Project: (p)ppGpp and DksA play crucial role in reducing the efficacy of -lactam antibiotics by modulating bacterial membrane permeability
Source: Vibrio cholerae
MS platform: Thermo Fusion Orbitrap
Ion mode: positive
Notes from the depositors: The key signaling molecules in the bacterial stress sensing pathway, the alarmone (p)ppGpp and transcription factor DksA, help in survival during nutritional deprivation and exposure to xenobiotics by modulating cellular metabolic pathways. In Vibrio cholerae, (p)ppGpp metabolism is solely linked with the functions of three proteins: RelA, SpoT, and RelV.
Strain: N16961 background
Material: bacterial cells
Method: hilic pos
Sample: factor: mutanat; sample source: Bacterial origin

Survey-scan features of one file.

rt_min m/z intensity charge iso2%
5.75 199.192 5.7e3 - -
5.75 437.142 5.3e3 - -
5.75 393.116 4.9e3 - -
5.75 172.908 4.7e3 - -
5.75 112.112 4.7e3 - -
5.75 296.928 4.4e3 - -
5.78 158.013 6.7e4 - -
5.78 218.943 5.4e4 - -
5.78 176.875 5.1e4 - -
5.78 294.929 3.2e4 - -
5.78 382.222 3.0e4 - -
5.78 120.966 2.6e4 - -
5.78 434.313 2.2e4 1 -
5.78 120.102 2.1e4 - -
5.78 180.978 1.7e4 - -
5.78 217.118 1.5e4 - -
5.78 297.169 1.3e4 - -
5.78 154.005 1.1e4 - -
5.78 124.024 1.1e4 - -
5.78 206.048 1.1e4 - -
5.78 188.176 9.9e3 - -
5.78 112.979 7.8e3 - -
5.78 300.202 7.8e3 - -
5.78 244.792 7.2e3 - -
5.78 270.885 6.6e3 - -
5.78 347.736 6.3e3 - -
5.78 349.090 6.0e3 - -
5.78 136.105 5.8e3 - -
5.78 175.157 5.7e3 - -
5.78 271.806 5.7e3 - -
5.78 166.054 5.2e3 - -
5.78 111.092 5.0e3 - -
5.78 343.225 4.8e3 - -
5.78 218.034 4.7e3 - -
5.81 89.107 2.7e4 - -
5.81 200.092 2.6e4 - -
5.81 263.070 2.1e4 - -
5.81 146.165 1.7e4 - -
5.81 314.988 1.7e4 - -
5.81 199.039 1.3e4 - -
5.81 278.956 1.2e4 - -
5.81 227.223 1.1e4 - -
5.81 242.795 1.1e4 - -
5.81 141.102 1.0e4 - -
5.81 167.048 1.0e4 - -
5.81 316.920 8.7e3 - -
5.81 98.919 8.2e3 - -
5.81 388.921 7.8e3 - -
5.81 183.061 7.7e3 - -
5.81 202.969 6.8e3 - -
5.81 526.540 6.8e3 - -
5.81 156.150 6.3e3 - -
5.81 482.559 6.2e3 - -
5.81 256.264 5.8e3 - -
5.81 246.841 5.8e3 - -
5.81 268.831 5.7e3 - -
5.81 302.751 5.4e3 - -
5.81 151.097 5.4e3 - -
5.81 158.997 5.1e3 - -
5.81 176.023 5.1e3 - -
5.81 162.900 4.9e3 - -
5.81 372.947 4.8e3 - -
5.81 315.212 4.6e3 - -
5.81 262.978 4.4e3 - -
5.84 94.930 3.4e4 - -
5.84 229.155 2.7e4 - -
5.84 96.922 2.0e4 - -
5.84 185.128 1.4e4 - -
5.84 178.873 1.1e4 - -
5.84 220.941 9.6e3 - -
5.84 306.243 7.1e3 - -
5.84 602.471 7.1e3 - -
5.84 316.727 6.8e3 - -
5.84 264.181 6.6e3 - -
5.84 300.753 6.4e3 - -
5.84 96.928 6.2e3 - -
5.84 226.821 6.1e3 - -
5.87 147.076 3.5e4 - -
5.87 141.114 3.0e4 - -
5.87 236.149 2.7e4 - -
5.87 209.128 2.6e4 - -
5.87 534.277 1.5e4 - -
5.87 104.992 1.1e4 - -
5.87 362.192 1.0e4 - -
5.87 838.165 9.6e3 - -
5.87 278.952 8.5e3 - -
5.87 264.253 7.2e3 - -
5.87 357.240 6.9e3 - -
5.87 318.725 6.2e3 - -
5.87 465.143 5.7e3 - -
5.87 158.096 5.7e3 - -
5.90 207.098 4.0e4 - -
5.90 160.901 3.1e4 - -
5.90 169.134 1.4e4 - -
5.90 354.079 1.3e4 - -
5.90 332.182 1.2e4 - -
5.90 168.113 8.5e3 - -
5.90 263.249 4.8e3 - -
5.93 259.093 5.7e4 - -
5.93 542.069 4.7e4 - -
5.93 824.120 3.6e4 - -
5.93 262.912 2.7e4 - -
5.93 251.967 2.5e4 - -
5.93 246.938 1.7e4 - -
5.93 320.871 1.6e4 - -
5.93 85.076 1.6e4 - -
5.93 358.281 8.9e3 - -
5.93 373.208 8.2e3 - -
5.93 224.128 7.8e3 - -
5.93 239.187 5.4e3 - -
5.93 115.075 5.3e3 - -
5.96 139.098 4.0e4 - -
5.96 848.089 3.9e4 - -
5.96 344.091 2.1e4 - -
5.96 198.160 2.1e4 - -
5.96 390.988 2.1e4 - -
5.96 235.144 2.0e4 - -
5.96 348.177 1.8e4 - -
5.96 886.045 1.7e4 - -
5.96 376.102 1.3e4 - -
5.96 191.103 1.3e4 - -
5.96 299.100 1.3e4 - -
5.96 148.042 1.3e4 - -
5.96 252.108 1.2e4 - -
5.96 240.171 8.8e3 - -
5.96 144.928 6.7e3 - -
5.96 144.102 5.8e3 - -
5.98 357.008 5.5e4 - -
5.98 392.968 3.6e4 - -
5.98 359.007 3.3e4 - -
5.98 318.166 2.5e4 - -
5.98 203.139 1.8e4 - -
5.98 394.965 1.7e4 - -
5.98 173.128 1.3e4 - -
5.98 854.159 1.0e4 - -
5.98 78.956 8.2e3 - -
5.98 132.150 6.1e3 - -
5.98 173.539 5.5e3 - -
6.01 657.973 4.1e4 - -
6.01 508.003 2.7e4 - -
6.01 199.157 2.2e4 - -
6.01 574.058 1.7e4 - -
6.01 923.461 1.6e4 2 -
6.01 354.012 1.4e4 - -
6.01 397.306 1.2e4 - -
6.01 334.161 1.2e4 - -
6.01 115.087 5.9e3 - -
6.01 358.197 5.6e3 - -
6.01 99.081 4.8e3 - -
6.04 673.947 4.1e4 - -
6.04 220.082 2.8e4 - -
6.04 486.042 1.7e4 - -
6.04 192.159 1.3e4 - -
6.04 923.210 1.2e4 2 -
6.07 371.025 6.1e4 - -
6.07 668.027 5.5e4 - -
6.07 446.937 5.2e4 - -
6.07 430.963 4.9e4 - -
6.07 204.087 4.6e4 - -
6.07 757.265 3.8e4 - -
6.07 193.118 3.6e4 - -
6.07 558.063 3.3e4 - -
6.07 648.272 2.9e4 - -
6.07 227.079 2.8e4 - -
6.07 377.033 2.8e4 - -
6.07 225.970 2.8e4 - -
6.07 530.069 2.1e4 - -
6.07 559.095 2.1e4 - -
6.07 556.025 2.0e4 - -
6.07 300.048 1.9e4 - -
6.07 186.076 1.4e4 - -
6.07 495.068 1.2e4 - -
6.07 138.055 1.2e4 - -
6.07 148.097 1.2e4 - -
6.07 516.053 1.0e4 - -
6.07 359.265 7.9e3 - -
6.07 927.460 5.8e3 2 -
6.07 221.138 5.2e3 - -
6.10 457.112 6.3e4 1 -
6.10 918.146 6.2e4 1 -
6.10 149.058 5.6e4 - -
6.10 200.176 5.5e4 - -
6.10 285.085 4.7e4 - -
6.10 187.108 4.3e4 - -
6.10 691.102 3.2e4 - -
6.10 177.087 2.9e4 - -
6.10 131.034 2.6e4 - -
6.10 956.101 2.6e4 - -
6.10 469.277 2.3e4 - -
6.10 273.242 2.2e4 - -
6.10 546.063 2.1e4 - -
6.10 344.182 2.0e4 - -
6.10 259.213 1.9e4 - -
6.10 227.034 1.8e4 - -
6.10 213.098 1.4e4 - -
6.10 290.135 1.3e4 - -
6.10 134.081 1.2e4 - -
6.10 816.107 1.1e4 - -
6.10 180.077 1.1e4 - -
6.10 176.092 1.1e4 - -
6.10 346.161 8.9e3 - -
6.10 164.092 8.9e3 - -
6.10 712.244 8.6e3 - -
6.10 222.112 8.5e3 - -
6.10 614.030 8.1e3 - -
6.10 203.086 7.8e3 - -
6.10 293.175 5.6e3 - -
6.13 405.010 6.1e4 - -
6.13 231.097 5.5e4 - -
6.13 476.188 5.5e4 - -
6.13 157.061 5.3e4 - -
6.13 213.123 4.7e4 - -
6.13 566.089 4.7e4 - -
6.13 517.003 4.5e4 - -
6.13 576.074 3.8e4 - -
6.13 672.179 3.3e4 - -
6.13 422.036 3.2e4 - -
6.13 315.109 2.8e4 - -
6.13 339.239 2.5e4 - -
6.13 501.029 2.4e4 - -
6.13 897.217 2.1e4 - -
6.13 132.077 1.9e4 - -
6.13 766.183 1.9e4 - -
6.13 568.138 1.8e4 - -
6.13 369.213 1.6e4 - -
6.13 226.082 1.3e4 - -
6.13 285.098 1.3e4 - -
6.13 85.029 1.2e4 - -
6.13 902.172 1.2e4 - -
6.13 196.868 8.8e3 - -
6.13 224.113 8.5e3 - -
6.13 727.077 8.4e3 - -
6.16 728.227 6.5e4 1 -
6.16 325.113 5.9e4 - -
6.16 689.122 5.6e4 - -
6.16 162.112 3.7e4 - -
6.16 356.076 3.5e4 - -
6.16 343.124 3.2e4 - -
6.16 257.186 3.2e4 - -
6.16 258.145 2.8e4 - -
6.16 74.060 2.3e4 - -
6.16 144.066 2.2e4 - -
6.16 331.054 1.8e4 - -
6.16 134.045 1.6e4 - -
6.16 314.075 1.6e4 - -
6.16 284.161 1.4e4 - -
6.16 304.150 1.3e4 - -
6.16 146.081 1.1e4 - -
6.16 799.128 9.2e3 - -
6.16 145.097 8.3e3 - -
6.19 270.145 3.2e4 - -
6.19 455.012 2.7e4 - -
6.19 266.088 2.7e4 - -
6.19 349.067 2.5e4 - -
6.19 331.045 2.4e4 - -
6.19 621.842 2.1e4 2 -
6.19 315.059 2.0e4 - -
6.19 291.119 1.8e4 - -
6.19 590.090 1.6e4 - -
6.19 658.056 1.5e4 - -
6.19 342.166 1.0e4 - -
6.19 128.082 7.1e3 - -
6.19 208.133 6.5e3 - -
6.22 370.052 4.5e4 - -
6.22 423.982 4.1e4 - -
6.22 129.066 4.0e4 - -
6.22 285.119 3.2e4 - -
6.22 306.130 3.1e4 - -
6.22 288.203 3.0e4 - -
6.22 336.140 2.7e4 - -
6.22 484.117 2.6e4 - -
6.22 340.081 2.2e4 - -
6.22 695.134 2.2e4 - -
6.22 558.040 2.1e4 - -
6.22 408.008 2.1e4 - -
6.22 362.999 2.0e4 - -
6.22 365.049 1.8e4 - -
6.22 345.071 1.8e4 - -
6.22 400.955 1.7e4 - -
6.22 640.045 1.5e4 - -
6.22 132.066 1.4e4 - -
6.22 444.032 1.4e4 - -
6.22 257.053 1.3e4 - -
6.22 164.057 1.3e4 - -
6.22 171.113 1.3e4 - -
6.22 97.029 1.2e4 - -
6.22 342.070 1.2e4 - -
6.22 286.176 1.2e4 - -
6.22 246.109 1.1e4 - -
6.22 370.031 9.9e3 - -
6.22 347.025 8.5e3 - -
6.22 137.059 8.0e3 - -
6.25 248.933 3.6e4 - -
6.25 137.046 3.4e4 - -
6.25 112.896 2.9e4 - -
6.25 665.241 2.6e4 - -
6.25 270.181 1.8e4 - -
6.25 232.959 1.7e4 - -
6.25 306.938 1.4e4 - -
6.25 363.081 1.3e4 - -
6.25 521.817 1.3e4 - -
6.25 464.081 1.3e4 - -
6.25 114.893 1.0e4 - -
6.25 213.016 9.8e3 - -
6.25 696.538 8.8e3 - -
6.25 141.114 7.0e3 - -
6.28 284.053 5.5e4 - -
6.28 203.114 5.3e4 - -
6.28 292.114 4.9e4 - -
6.28 302.064 4.8e4 - -
6.28 387.010 3.9e4 - -
6.28 583.454 3.7e4 1 -
6.28 340.020 3.2e4 - -
6.28 325.223 2.6e4 - -
6.28 248.032 1.5e4 - -
6.28 646.056 1.5e4 - -
6.28 375.224 1.4e4 - -
6.28 201.123 1.3e4 - -
6.28 86.060 9.3e3 - -
6.31 320.975 3.9e4 - -
6.31 244.129 2.5e4 - -
6.31 116.011 2.3e4 - -
6.31 322.124 2.2e4 - -
6.31 184.097 1.9e4 - -
6.31 273.037 1.6e4 - -
6.31 399.971 1.6e4 - -
6.31 439.977 1.4e4 - -
6.31 87.044 1.2e4 - -
6.31 145.050 1.1e4 - -
6.31 109.029 8.8e3 - -
6.31 521.959 7.0e3 - -
6.31 216.907 6.7e3 - -
6.31 116.053 6.5e3 - -
6.31 288.192 6.3e3 - -
6.34 203.139 6.2e4 - -
6.34 112.051 5.7e4 - -
6.34 283.019 5.6e4 - -
6.34 98.984 4.4e4 - -
6.34 386.047 3.4e4 - -
6.34 106.050 3.1e4 - -
6.34 472.882 2.3e4 - -
6.34 174.087 2.2e4 - -
6.34 559.023 2.1e4 - -
6.34 170.129 2.0e4 - -
6.34 346.041 2.0e4 - -
6.34 596.979 1.8e4 - -
6.34 223.083 1.8e4 - -
6.34 662.051 1.8e4 - -
6.34 456.908 1.7e4 - -
6.34 300.157 1.6e4 - -
6.34 226.155 1.6e4 - -
6.34 465.993 1.5e4 - -
6.34 521.067 1.3e4 - -
6.34 230.114 1.2e4 - -
6.34 521.980 1.1e4 - -
6.34 452.165 1.1e4 - -
6.34 365.062 1.1e4 - -
6.34 554.885 8.9e3 - -
6.34 497.948 8.3e3 - -
6.34 100.112 7.2e3 - -
6.34 169.097 6.5e3 - -
6.34 329.005 6.2e3 - -
6.34 82.053 4.6e3 - -
6.37 175.108 5.8e4 - -
6.37 132.102 5.5e4 - -
6.37 651.115 4.4e4 1 -
6.37 130.098 3.3e4 - -
6.37 152.057 2.6e4 - -
6.37 556.138 2.4e4 - -
6.37 537.954 1.9e4 - -
6.37 418.952 1.9e4 - -
6.37 207.005 1.8e4 - -
6.37 570.859 1.7e4 - -
6.37 268.085 1.3e4 - -
6.37 232.166 1.2e4 - -
6.37 556.322 1.1e4 - -
6.37 122.071 1.1e4 - -
6.37 517.012 1.1e4 - -
6.37 351.059 1.1e4 - -
6.37 668.835 8.2e3 - -
6.37 87.055 7.6e3 - -
6.37 205.118 7.1e3 - -
6.37 252.144 5.9e3 - -
6.37 377.263 5.5e3 - -
6.40 225.016 5.9e4 - -
6.40 198.053 4.1e4 - -
6.40 434.926 3.4e4 - -
6.40 127.039 2.7e4 - -
6.40 113.071 2.5e4 - -
6.40 506.783 2.4e4 - -
6.40 115.087 1.5e4 - -
6.40 131.082 1.2e4 - -
6.40 395.071 9.7e3 - -
6.40 260.053 8.9e3 - -
6.40 370.850 8.1e3 - -
6.40 388.342 6.2e3 - -
6.40 275.935 5.8e3 - -
6.40 706.792 5.5e3 - -
6.40 158.096 4.8e3 - -
6.43 198.085 2.4e4 - -
